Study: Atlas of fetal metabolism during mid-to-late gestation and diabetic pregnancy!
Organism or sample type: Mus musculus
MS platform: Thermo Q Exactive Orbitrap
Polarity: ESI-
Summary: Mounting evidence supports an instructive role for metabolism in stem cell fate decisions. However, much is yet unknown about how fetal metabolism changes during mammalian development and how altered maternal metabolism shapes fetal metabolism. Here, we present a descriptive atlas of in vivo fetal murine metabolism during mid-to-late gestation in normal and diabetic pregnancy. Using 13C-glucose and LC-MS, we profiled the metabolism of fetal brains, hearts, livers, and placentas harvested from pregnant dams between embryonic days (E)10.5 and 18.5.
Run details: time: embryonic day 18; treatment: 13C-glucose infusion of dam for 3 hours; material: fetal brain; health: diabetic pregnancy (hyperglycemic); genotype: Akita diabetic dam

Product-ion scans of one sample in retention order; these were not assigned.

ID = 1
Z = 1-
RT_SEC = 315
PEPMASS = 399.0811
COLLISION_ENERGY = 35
- 62.9626 | 15
- 199.0362 | 100
$$$$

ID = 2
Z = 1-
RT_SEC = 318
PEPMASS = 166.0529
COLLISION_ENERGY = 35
- 68.9943 | 5
- 79.9558 | 37
- 80.9636 | 3
- 166.0528 | 100
$$$$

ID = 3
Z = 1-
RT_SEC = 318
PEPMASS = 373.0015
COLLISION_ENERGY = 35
- 62.9626 | 20
- 199.0363 | 100
$$$$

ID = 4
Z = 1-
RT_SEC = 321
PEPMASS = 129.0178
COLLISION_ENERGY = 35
- 57.0331 | 47
- 58.9924 | 52
- 67.0174 | 100
- 68.9942 | 45
- 71.0123 | 6
- 85.0279 | 21
- 129.0179 | 9
$$$$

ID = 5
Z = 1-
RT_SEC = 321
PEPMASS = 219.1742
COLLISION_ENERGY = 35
- 131.0446 | 1
- 219.1744 | 100
$$$$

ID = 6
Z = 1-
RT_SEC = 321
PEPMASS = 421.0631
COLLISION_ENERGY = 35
- 62.9626 | 16
- 199.0363 | 100
$$$$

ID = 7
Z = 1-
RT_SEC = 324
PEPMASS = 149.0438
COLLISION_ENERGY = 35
- 53.9964 | 8
- 76.0875 | 9
- 78.9660 | 9
- 79.9559 | 19
- 96.1226 | 10
- 108.0189 | 100
- 120.1468 | 10
- 136.0147 | 13
$$$$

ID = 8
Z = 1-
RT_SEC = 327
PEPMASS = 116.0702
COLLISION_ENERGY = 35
- 59.0124 | 3
- 60.9917 | 2
- 71.0124 | 1
- 72.9682 | 1
- 73.0278 | 1
- 116.0702 | 100
$$$$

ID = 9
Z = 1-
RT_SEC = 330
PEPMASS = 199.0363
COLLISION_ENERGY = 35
- 62.9626 | 99
- 80.9731 | 27
- 199.0363 | 100
$$$$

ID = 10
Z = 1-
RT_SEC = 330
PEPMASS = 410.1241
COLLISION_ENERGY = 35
- 62.9627 | 19
- 199.0364 | 100
$$$$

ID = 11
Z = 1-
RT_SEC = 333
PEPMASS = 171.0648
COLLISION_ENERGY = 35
- 58.0283 | 16
- 70.0283 | 10
- 71.0124 | 9
- 73.0281 | 4
- 96.0075 | 12
- 101.0707 | 4
- 111.0549 | 23
- 112.9864 | 7
- 113.0342 | 6
- 114.0181 | 17
- 127.0498 | 7
- 131.0448 | 9
- 150.0171 | 7
- 154.9459 | 100
- 155.0448 | 34
- 155.9456 | 10
$$$$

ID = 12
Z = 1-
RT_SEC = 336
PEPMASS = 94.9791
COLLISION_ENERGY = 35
- 76.9685 | 100
- 94.9791 | 46
$$$$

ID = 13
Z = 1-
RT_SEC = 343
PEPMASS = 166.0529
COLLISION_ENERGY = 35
- 68.9943 | 4
- 79.9558 | 35
- 80.9637 | 3
- 166.0529 | 100
$$$$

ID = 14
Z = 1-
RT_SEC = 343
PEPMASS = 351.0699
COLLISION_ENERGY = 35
- 62.9626 | 24
- 80.9731 | 5
- 199.0364 | 100
$$$$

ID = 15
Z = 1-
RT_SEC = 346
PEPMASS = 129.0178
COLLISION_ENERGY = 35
- 57.0331 | 41
- 58.9924 | 28
- 67.0174 | 100
- 68.9943 | 30
- 83.0123 | 6
- 85.0279 | 12
- 129.0178 | 11
$$$$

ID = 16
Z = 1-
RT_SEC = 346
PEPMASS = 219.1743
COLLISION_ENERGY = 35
- 219.0914 | 1
- 219.1743 | 100
- 219.2117 | 1
- 219.2177 | 1
- 219.2696 | 1
$$$$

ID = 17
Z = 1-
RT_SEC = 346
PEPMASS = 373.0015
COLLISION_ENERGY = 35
- 62.9626 | 18
- 80.9732 | 4
- 129.0177 | 10
- 151.0246 | 5
- 198.9527 | 15
- 199.0364 | 100
$$$$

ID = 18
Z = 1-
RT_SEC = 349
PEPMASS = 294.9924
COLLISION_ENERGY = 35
- 83.0121 | 25
- 111.0072 | 100
- 120.9754 | 52
- 129.0175 | 24
- 138.9861 | 85
- 144.9949 | 16
- 151.0252 | 4
- 155.0142 | 94
- 170.9917 | 7
- 188.9849 | 38
- 189.0014 | 8
- 232.9921 | 51
- 241.7602 | 4
$$$$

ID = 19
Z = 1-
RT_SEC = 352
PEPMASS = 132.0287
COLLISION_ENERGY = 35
- 70.0283 | 97
- 72.0074 | 60
- 72.9597 | 32
- 74.0937 | 30
- 90.9699 | 41
- 102.0180 | 100
- 122.9145 | 38
- 132.0288 | 51
$$$$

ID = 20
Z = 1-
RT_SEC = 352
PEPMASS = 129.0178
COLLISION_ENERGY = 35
- 59.0123 | 7
- 70.0283 | 10
- 85.0642 | 5
- 87.0434 | 14
- 88.0388 | 100
- 102.0182 | 8
- 113.0228 | 5
- 122.8939 | 5
$$$$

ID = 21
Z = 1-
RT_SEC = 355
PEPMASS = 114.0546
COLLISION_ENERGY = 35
- 66.0335 | 2
- 71.0123 | 1
- 86.0232 | 1
- 114.0546 | 100
$$$$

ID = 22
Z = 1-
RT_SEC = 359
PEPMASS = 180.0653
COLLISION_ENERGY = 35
- 72.0076 | 32
- 93.0331 | 22
- 119.0487 | 59
- 163.0386 | 100
- 164.0417 | 4
- 180.0652 | 89
$$$$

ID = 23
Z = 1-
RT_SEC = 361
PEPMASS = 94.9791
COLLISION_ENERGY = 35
- 76.9685 | 100
- 94.9790 | 51
$$$$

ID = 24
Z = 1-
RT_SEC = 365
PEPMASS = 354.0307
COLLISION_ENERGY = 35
- 93.0330 | 4
- 112.9866 | 11
- 142.9971 | 9
- 154.9460 | 14
- 163.0386 | 18
- 172.9566 | 8
- 180.0652 | 100
$$$$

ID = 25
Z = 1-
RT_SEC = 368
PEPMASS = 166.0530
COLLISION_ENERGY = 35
- 68.9942 | 6
- 79.9558 | 36
- 80.9637 | 3
- 124.0060 | 2
- 166.0529 | 100
$$$$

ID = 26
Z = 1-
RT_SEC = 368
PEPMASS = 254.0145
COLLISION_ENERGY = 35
- 61.9869 | 100
$$$$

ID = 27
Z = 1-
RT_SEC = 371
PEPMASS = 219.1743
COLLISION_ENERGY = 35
- 60.9917 | 2
- 99.0435 | 1
- 219.1744 | 100
$$$$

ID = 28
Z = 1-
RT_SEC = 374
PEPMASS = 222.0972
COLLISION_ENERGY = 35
- 57.0332 | 9
- 59.0124 | 9
- 59.9839 | 10
- 60.9917 | 100
- 71.0124 | 12
- 73.0280 | 36
- 84.0440 | 4
- 87.0073 | 6
- 101.0229 | 35
- 130.0496 | 10
$$$$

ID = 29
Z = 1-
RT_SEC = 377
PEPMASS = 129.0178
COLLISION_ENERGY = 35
- 57.0332 | 48
- 58.9924 | 41
- 67.0174 | 100
- 68.9943 | 42
- 71.0126 | 7
- 83.0125 | 6
- 85.0279 | 16
- 129.0183 | 9
$$$$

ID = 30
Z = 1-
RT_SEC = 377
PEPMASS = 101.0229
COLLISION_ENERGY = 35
- 56.9944 | 100
- 60.9917 | 58
- 71.0125 | 4
- 73.0279 | 5
$$$$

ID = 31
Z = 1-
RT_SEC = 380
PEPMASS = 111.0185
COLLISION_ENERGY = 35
- 55.0175 | 7
- 71.0123 | 6
- 83.0123 | 100
- 111.0185 | 94
$$$$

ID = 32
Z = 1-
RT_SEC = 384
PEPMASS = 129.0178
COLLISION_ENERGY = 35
- 70.0284 | 21
- 72.9917 | 21
- 82.0712 | 12
- 85.0281 | 25
- 86.0235 | 13
- 87.0438 | 63
- 88.0389 | 53
- 114.0184 | 100
$$$$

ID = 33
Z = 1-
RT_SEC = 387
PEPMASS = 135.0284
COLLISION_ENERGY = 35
- 59.0124 | 5
- 72.9916 | 15
- 75.0073 | 100
- 89.0229 | 9
- 117.0177 | 6
- 135.0283 | 62
$$$$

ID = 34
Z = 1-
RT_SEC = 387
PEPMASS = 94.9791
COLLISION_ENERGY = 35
- 76.9685 | 100
- 94.9791 | 49
$$$$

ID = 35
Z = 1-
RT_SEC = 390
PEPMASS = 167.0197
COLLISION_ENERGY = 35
- 68.9942 | 8
- 69.0079 | 3
- 96.0187 | 8
- 124.0137 | 61
- 142.0239 | 3
- 167.0196 | 100
$$$$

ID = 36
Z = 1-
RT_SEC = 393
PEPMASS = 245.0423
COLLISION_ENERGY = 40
- 78.9575 | 62
- 96.9680 | 4
- 152.9944 | 100
- 171.0049 | 53
- 245.0422 | 23
$$$$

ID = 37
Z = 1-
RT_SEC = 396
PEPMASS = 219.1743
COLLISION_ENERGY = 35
- 181.0705 | 1
- 219.1745 | 100
$$$$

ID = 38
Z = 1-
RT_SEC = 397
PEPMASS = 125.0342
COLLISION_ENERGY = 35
- 69.0332 | 29
- 81.0441 | 100
- 87.9511 | 17
- 97.9580 | 17
- 125.0337 | 23
$$$$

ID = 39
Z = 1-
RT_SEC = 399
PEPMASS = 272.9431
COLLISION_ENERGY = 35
- 80.9153 | 100
$$$$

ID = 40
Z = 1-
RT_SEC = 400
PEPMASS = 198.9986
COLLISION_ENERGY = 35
- 58.9924 | 23
- 68.9943 | 24
- 128.9953 | 100
- 146.9862 | 14
- 162.8377 | 23
- 164.8347 | 22
$$$$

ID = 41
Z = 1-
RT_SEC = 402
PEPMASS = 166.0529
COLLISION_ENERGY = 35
- 68.9943 | 7
- 79.9558 | 36
- 80.9637 | 3
- 96.0189 | 3
- 124.0136 | 22
- 166.0529 | 100
$$$$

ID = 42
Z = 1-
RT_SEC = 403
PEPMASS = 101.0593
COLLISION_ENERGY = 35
- 56.9944 | 53
- 60.9917 | 36
- 73.0280 | 3
- 101.0592 | 100
$$$$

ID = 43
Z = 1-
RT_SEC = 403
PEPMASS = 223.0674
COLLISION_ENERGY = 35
- 58.0382 | 9
- 74.0227 | 14
- 103.9653 | 9
- 165.0403 | 13
- 166.0530 | 67
- 187.0907 | 100
$$$$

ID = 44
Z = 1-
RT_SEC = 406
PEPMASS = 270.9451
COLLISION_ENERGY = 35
- 78.9173 | 100
$$$$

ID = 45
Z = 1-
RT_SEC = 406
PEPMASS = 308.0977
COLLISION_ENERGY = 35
- 87.0072 | 100
- 98.0596 | 18
- 170.0444 | 12
$$$$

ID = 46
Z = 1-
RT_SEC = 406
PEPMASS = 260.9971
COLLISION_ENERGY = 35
- 78.9174 | 100
- 80.9153 | 30
$$$$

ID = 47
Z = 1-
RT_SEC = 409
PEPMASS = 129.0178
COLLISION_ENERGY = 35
- 57.0332 | 38
- 58.9924 | 53
- 67.0174 | 100
- 68.0208 | 4
- 68.9942 | 45
- 71.0123 | 6
- 83.0123 | 9
- 85.0281 | 30
- 111.0074 | 7
- 129.0179 | 10
$$$$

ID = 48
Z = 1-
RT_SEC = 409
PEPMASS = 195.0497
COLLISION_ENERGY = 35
- 59.0124 | 9
- 71.0123 | 9
- 72.9916 | 7
- 75.0072 | 100
- 85.0280 | 5
- 87.0072 | 11
- 89.0229 | 17
- 99.0071 | 4
- 129.0178 | 22
- 141.0176 | 5
- 159.0286 | 5
- 160.8407 | 9
- 177.0390 | 27
- 195.0497 | 80
$$$$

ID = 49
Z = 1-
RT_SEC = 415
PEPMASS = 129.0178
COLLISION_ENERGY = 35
- 71.0127 | 55
- 73.0279 | 32
- 74.0234 | 100
- 85.0282 | 91
- 87.0439 | 88
- 87.0551 | 94
- 88.0389 | 33
- 112.0389 | 33
- 113.0232 | 30
$$$$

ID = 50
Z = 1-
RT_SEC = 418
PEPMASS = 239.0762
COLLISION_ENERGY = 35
- 59.0124 | 23
- 68.9435 | 16
- 71.0122 | 30
- 72.0159 | 16
- 89.0231 | 63
- 90.0264 | 27
- 97.0030 | 59
- 102.0270 | 19
- 124.0059 | 100
- 124.0136 | 15
- 182.0113 | 28
$$$$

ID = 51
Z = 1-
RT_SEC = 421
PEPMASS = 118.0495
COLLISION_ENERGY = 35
- 72.0076 | 100
- 74.0232 | 93
- 118.0494 | 40
$$$$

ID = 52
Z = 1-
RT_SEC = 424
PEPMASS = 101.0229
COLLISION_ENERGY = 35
- 55.0174 | 8
- 56.9943 | 100
- 60.9916 | 54
- 71.0122 | 10
- 73.0279 | 6
- 83.0124 | 7
- 99.0413 | 4
- 101.0228 | 7
$$$$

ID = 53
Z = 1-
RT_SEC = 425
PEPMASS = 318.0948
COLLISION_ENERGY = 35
- 60.9916 | 25
- 78.9575 | 46
- 96.9681 | 10
- 122.9836 | 4
- 124.9993 | 36
- 152.9944 | 24
- 171.0049 | 100
- 181.0256 | 5
- 182.0572 | 14
- 197.0207 | 26
- 226.0477 | 9
$$$$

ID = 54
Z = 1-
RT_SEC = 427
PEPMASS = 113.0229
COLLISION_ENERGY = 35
- 59.0123 | 6
- 68.9943 | 5
- 71.0123 | 100
- 71.0487 | 8
- 87.0073 | 6
- 87.0345 | 4
$$$$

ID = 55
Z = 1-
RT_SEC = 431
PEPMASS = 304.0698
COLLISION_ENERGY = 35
- 79.9558 | 7
- 124.0058 | 100
$$$$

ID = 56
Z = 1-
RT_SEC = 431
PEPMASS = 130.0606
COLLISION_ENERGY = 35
- 88.0389 | 100
$$$$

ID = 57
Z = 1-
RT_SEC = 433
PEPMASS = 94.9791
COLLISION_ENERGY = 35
- 76.9685 | 100
- 94.9790 | 52
$$$$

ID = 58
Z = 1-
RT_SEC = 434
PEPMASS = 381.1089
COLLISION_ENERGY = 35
- 124.0058 | 100
$$$$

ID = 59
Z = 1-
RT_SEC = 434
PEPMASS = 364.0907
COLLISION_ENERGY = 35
- 124.0058 | 100
$$$$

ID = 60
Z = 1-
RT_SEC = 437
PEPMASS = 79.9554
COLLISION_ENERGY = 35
- 69.0911 | 1
- 79.9558 | 100
$$$$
